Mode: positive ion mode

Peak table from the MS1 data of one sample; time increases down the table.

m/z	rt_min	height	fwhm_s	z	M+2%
624.606	16.49	8.1e1	3	-	-
747.536	16.49	6.2e1	5	-	-
658.617	16.49	6.1e1	4	-	-
421.340	16.49	5.9e1	12	-	-
583.572	16.49	5.9e1	6	-	-
313.225	16.49	5.3e1	4	-	-
471.352	16.49	5.0e1	5	-	-
711.567	16.49	4.5e1	3	-	-
102.074	16.49	4.1e1	6	-	-
579.535	16.50	1.2e2	9	-	-
571.449	16.50	1.2e2	4	-	-
598.490	16.50	1.0e2	7	-	-
518.445	16.50	1.0e2	13	-	-
273.164	16.50	9.3e1	2	-	-
664.642	16.50	8.6e1	17	-	-
530.441	16.50	8.6e1	7	-	-
490.418	16.50	6.6e1	3	-	-
313.231	16.50	5.3e1	11	-	-
547.386	16.50	5.2e1	3	-	-
368.300	16.50	5.0e1	20	-	-
484.477	16.50	5.0e1	4	-	-
349.284	16.50	4.4e1	9	-	-
816.614	16.50	3.4e1	4	-	-
215.122	16.50	3.2e1	4	-	-
622.591	16.51	1.4e2	6	1	-
540.523	16.51	1.3e2	9	-	-
487.363	16.51	1.1e2	11	-	-
532.461	16.51	1.0e2	4	-	-
543.431	16.51	1.0e2	10	-	-
459.341	16.51	9.2e1	6	-	-
649.588	16.51	8.5e1	6	-	-
668.567	16.51	8.0e1	7	-	-
502.411	16.51	5.5e1	6	-	-
663.431	16.51	5.3e1	4	-	-
355.282	16.51	4.6e1	9	-	-
427.372	16.51	4.1e1	6	-	-
513.402	16.52	9.0e1	15	-	-
506.455	16.52	8.9e1	5	-	-
490.411	16.52	7.3e1	14	-	-
541.536	16.52	5.0e1	6	-	-
677.439	16.52	4.5e1	7	-	-
456.438	16.52	4.4e1	4	-	-
714.557	16.52	1.1e2	7	-	-
531.426	16.52	1.1e2	5	-	-
521.462	16.52	1.1e2	5	-	-
577.517	16.52	1.1e2	6	-	-
650.620	16.52	9.9e1	7	-	-
619.574	16.52	9.1e1	6	-	-
671.541	16.52	9.1e1	2	-	-
503.412	16.52	8.2e1	9	-	-
436.362	16.52	6.3e1	3	-	-
450.378	16.52	6.1e1	5	-	-
721.463	16.52	5.6e1	6	-	-
533.351	16.52	5.5e1	8	-	-
630.451	16.52	5.4e1	6	-	-
365.285	16.52	3.6e1	4	-	-
616.558	16.53	1.2e2	16	-	-
601.485	16.53	1.1e2	6	-	-
423.343	16.53	8.6e1	9	-	-
609.585	16.53	7.6e1	4	-	-
641.513	16.53	7.5e1	5	-	-
501.388	16.53	7.5e1	5	-	-
924.232	16.53	7.2e1	10	-	-
476.390	16.53	6.6e1	3	-	-
647.601	16.53	6.5e1	8	-	-
422.358	16.53	5.4e1	7	-	-
385.280	16.53	4.5e1	6	-	-
458.343	16.53	3.4e1	5	-	-
670.545	16.54	1.2e2	3	-	-
546.484	16.54	1.1e2	12	-	-
441.357	16.54	9.9e1	4	-	-
577.528	16.54	9.6e1	3	-	-
491.413	16.54	9.5e1	10	-	-
610.502	16.54	7.6e1	5	-	-
925.235	16.54	7.4e1	8	1	74
707.473	16.54	6.6e1	5	-	-
702.666	16.54	5.2e1	6	-	-
251.183	16.54	3.4e1	7	-	-
424.354	16.55	1.1e2	38	-	-
735.429	16.55	9.8e1	4	1	-
505.426	16.55	9.0e1	18	-	-
544.462	16.55	8.7e1	4	-	-
479.414	16.55	8.5e1	8	-	-
477.390	16.55	8.1e1	8	-	-
640.556	16.55	8.1e1	5	-	-
451.373	16.55	7.1e1	4	-	-
658.603	16.55	7.0e1	14	-	-
462.380	16.55	6.9e1	10	-	-
635.610	16.55	6.5e1	5	-	-
926.227	16.55	5.6e1	10	-	-
709.573	16.55	4.5e1	4	-	-
143.961	16.55	3.2e1	4	-	-
420.342	16.55	3.1e1	5	-	-
607.559	16.56	1.1e2	4	-	-
684.567	16.56	9.9e1	10	-	-
461.367	16.56	7.7e1	13	-	-
371.269	16.56	5.7e1	4	-	-
682.574	16.56	5.4e1	3	-	-
662.464	16.56	5.2e1	6	-	-
324.319	16.56	3.6e1	3	-	-
